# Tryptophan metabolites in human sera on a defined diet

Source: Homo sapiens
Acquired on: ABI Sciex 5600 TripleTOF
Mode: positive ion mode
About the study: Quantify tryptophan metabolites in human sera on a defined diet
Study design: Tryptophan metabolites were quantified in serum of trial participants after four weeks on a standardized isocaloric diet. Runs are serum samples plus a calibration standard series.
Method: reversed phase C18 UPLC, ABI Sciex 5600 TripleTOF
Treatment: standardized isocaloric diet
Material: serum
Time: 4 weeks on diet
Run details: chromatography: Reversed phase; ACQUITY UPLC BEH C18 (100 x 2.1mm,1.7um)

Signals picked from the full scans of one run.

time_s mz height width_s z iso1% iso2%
823 107.094 1.1e2 18 - - -
826 399.372 6.2e2 14 - - -
826 395.328 3.8e2 9 - - -
826 407.326 2.6e2 32 - - -
826 309.274 1.3e2 21 - - -
826 310.272 1.2e2 34 - - -
830 406.321 5.3e2 12 2 40 -
830 467.316 3.5e2 11 - - -
830 385.378 2.8e2 14 - - -
830 427.329 2.6e2 21 - - -
830 389.385 2.4e2 18 - - -
830 282.310 2.2e2 37 - - -
830 189.168 2.1e2 30 - - -
830 398.807 1.2e2 18 - - -
830 401.389 1.1e2 14 - - -
830 375.294 1.0e2 16 - - -
833 486.024 5.0e2 11 3 97 -
833 393.339 4.7e2 37 - - -
833 414.836 4.5e2 14 - - -
833 255.260 4.4e2 9 - - -
833 384.306 3.4e2 9 2 47 -
833 298.343 3.4e2 14 - - -
833 499.046 3.2e2 11 - - -
833 421.380 2.7e2 28 - - -
833 485.379 2.6e2 9 - - -
833 493.383 2.1e2 28 - - -
833 256.255 1.8e2 30 - - -
833 219.233 1.6e2 14 - - -
833 343.171 1.3e2 32 - - -
835 487.398 6.6e2 23 - - -
835 373.281 6.2e2 16 - - -
835 419.363 5.2e2 90 1 34 -
835 381.268 4.3e2 16 - - -
835 498.915 4.2e2 9 - - -
835 436.394 2.5e2 46 - - -
835 465.409 2.4e2 14 - - -
835 357.320 2.2e2 14 - - -
835 495.464 1.8e2 23 - - -
835 356.332 1.3e2 18 - - -
835 255.225 1.2e2 34 - - -
837 335.257 6.6e2 14 - - -
837 379.253 5.0e2 11 - - -
837 456.667 4.1e2 14 3 59 -
837 307.297 4.0e2 16 - - -
837 476.901 3.7e2 11 - - -
837 441.991 3.2e2 18 - - -
837 455.017 2.6e2 14 - - -
837 251.227 1.9e2 14 - - -
837 470.026 1.8e2 11 - - -
840 299.196 5.8e2 11 - - -
840 385.351 4.4e2 14 - - -
840 411.384 4.0e2 34 - - -
840 194.136 3.2e2 16 - - -
840 383.339 2.8e2 64 - - -
840 381.325 2.1e2 30 - - -
840 167.050 1.6e2 16 - - -
840 347.331 1.4e2 16 - - -
842 479.879 6.4e2 16 - - -
842 446.369 6.4e2 28 - - -
842 457.415 5.0e2 18 - - -
842 427.312 4.3e2 16 - - -
842 453.358 2.4e2 21 - - -
842 155.121 2.3e2 16 - - -
842 380.395 2.3e2 9 - - -
842 459.358 2.1e2 18 - - -
842 397.377 1.7e2 34 - - -
842 299.255 1.6e2 25 - - -
842 403.366 1.6e2 28 - - -
842 337.203 1.6e2 25 - - -
842 391.370 1.4e2 16 - - -
842 211.189 1.1e2 23 - - -
842 359.335 1.1e2 28 - - -
842 199.114 7.8e1 23 - - -
844 257.203 6.6e2 11 - - -
844 253.243 5.0e2 9 - - -
844 454.882 4.3e2 11 - - -
844 417.384 3.2e2 37 - - -
844 477.450 2.9e2 16 - - -
844 465.343 2.8e2 9 - - -
844 405.415 2.7e2 16 - - -
844 379.319 2.2e2 16 - - -
844 361.278 2.1e2 23 - - -
844 261.158 1.9e2 32 - - -
844 371.146 1.9e2 21 - - -
844 349.326 1.8e2 78 - - -
844 448.436 1.8e2 14 - - -
844 312.361 1.8e2 21 - - -
844 327.241 1.6e2 16 - - -
844 483.384 1.6e2 25 - - -
844 279.123 1.5e2 41 - - -
844 287.306 1.3e2 11 - - -
844 233.251 1.1e2 16 - - -
844 173.171 1.0e2 30 - - -
846 52.021 4.6e2 16 - - -
846 53.016 4.1e2 69 - - -
846 424.353 3.3e2 9 - - -
846 377.311 1.2e2 16 - - -
846 247.216 1.2e2 16 - - -
849 459.348 5.1e2 9 - - -
849 481.331 2.8e2 21 - - -
851 421.844 6.1e2 14 2 40 -
851 474.366 5.4e2 16 - - -
851 490.696 3.7e2 18 3 80 -
851 277.210 3.3e2 16 - - -
851 413.832 3.1e2 16 - - -
851 489.042 2.6e2 16 - - -
851 163.090 2.2e2 16 - - -
851 124.975 2.1e2 30 - - -
851 476.687 1.6e2 14 - - -
851 262.175 1.2e2 9 - - -
851 437.328 1.0e2 23 - - -
851 164.159 8.9e1 28 - - -
851 139.124 7.1e1 14 - - -
853 461.342 6.2e2 11 3 50 -
853 476.018 4.3e2 9 - - -
853 340.248 3.4e2 9 - - -
853 399.314 3.3e2 14 - - -
853 465.414 3.2e2 18 - - -
853 490.409 2.7e2 23 - - -
853 159.153 2.1e2 60 - - -
853 385.382 2.1e2 21 - - -
853 474.699 2.0e2 14 - - -
853 309.236 8.7e1 14 - - -
856 460.348 6.2e2 7 - - -
856 331.299 6.0e2 11 - - -
856 399.823 3.9e2 18 - - -
856 467.422 3.9e2 11 - - -
856 446.663 3.2e2 11 - - -
856 350.271 2.5e2 32 - - -
856 459.689 2.0e2 14 3 135 -
856 396.378 1.8e2 7 - - -
856 245.253 1.8e2 34 - - -
856 433.378 1.7e2 30 - - -
856 398.809 1.0e2 37 - - -
856 410.850 9.3e1 14 - - -
856 240.221 7.4e1 11 - - -
858 407.287 3.4e2 11 - - -
858 368.229 2.7e2 78 - - -
858 435.395 2.1e2 16 - - -
858 493.446 1.9e2 39 - - -
858 225.208 1.9e2 41 - - -
858 217.203 1.4e2 41 - - -
858 395.377 1.1e2 28 - - -
858 241.278 9.5e1 37 - - -
860 380.290 4.0e2 16 - - -
860 455.390 2.7e2 23 - - -
860 338.271 2.6e2 28 - - -
860 431.985 2.2e2 14 - - -
860 200.184 1.8e2 14 - - -
860 483.364 1.4e2 21 - - -
860 295.183 1.3e2 39 - - -
860 153.105 9.4e1 18 - - -
860 385.879 9.0e1 28 - - -
863 415.200 4.2e2 12 - - -
863 485.370 3.8e2 12 - - -
863 483.908 2.8e2 18 - - -
863 367.339 1.8e2 64 - - -
863 368.291 7.9e1 12 - - -
865 283.431 5.5e2 14 - - -
865 371.232 5.1e2 12 - - -
865 353.218 4.7e2 9 - - -
865 291.260 2.6e2 18 - - -
865 461.891 1.9e2 11 2 75 -
865 453.881 1.5e2 11 - - -
865 339.222 1.1e2 18 - - -
867 448.403 5.2e2 44 - - -
867 306.310 2.8e2 9 - - -
867 403.321 2.5e2 32 - - -
867 369.294 1.9e2 12 - - -
867 300.180 1.4e2 32 - - -
869 464.369 6.3e2 30 2 45 -
869 472.884 6.2e2 16 2 84 -
869 495.703 2.5e2 18 - - -
869 205.179 2.4e2 41 - - -
869 493.715 2.1e2 14 3 95 -
869 466.350 1.8e2 14 - - -
869 481.411 1.3e2 23 - - -
872 425.332 4.9e2 41 - - -
872 453.849 4.7e2 11 2 41 -
872 450.869 3.7e2 18 - - -
872 431.363 3.5e2 11 - - -
872 489.340 3.5e2 14 - - -
872 348.328 2.8e2 25 - - -
872 415.323 2.3e2 46 - - -
872 479.038 1.9e2 21 - - -
872 488.042 1.6e2 16 3 143 -
872 305.275 1.5e2 23 - - -
872 393.378 1.3e2 28 - - -
872 194.134 1.2e2 21 - - -
872 285.291 1.1e2 34 - - -
874 442.353 4.4e2 18 2 45 -
874 449.343 3.3e2 23 - - -
874 277.247 2.4e2 23 - - -
874 203.189 1.7e2 23 - - -
874 189.181 1.7e2 16 - - -
874 439.876 1.3e2 9 - - -
874 378.370 1.3e2 34 - - -
874 407.392 1.1e2 25 - - -
874 167.050 7.5e1 12 - - -
876 471.433 5.8e2 11 - - -
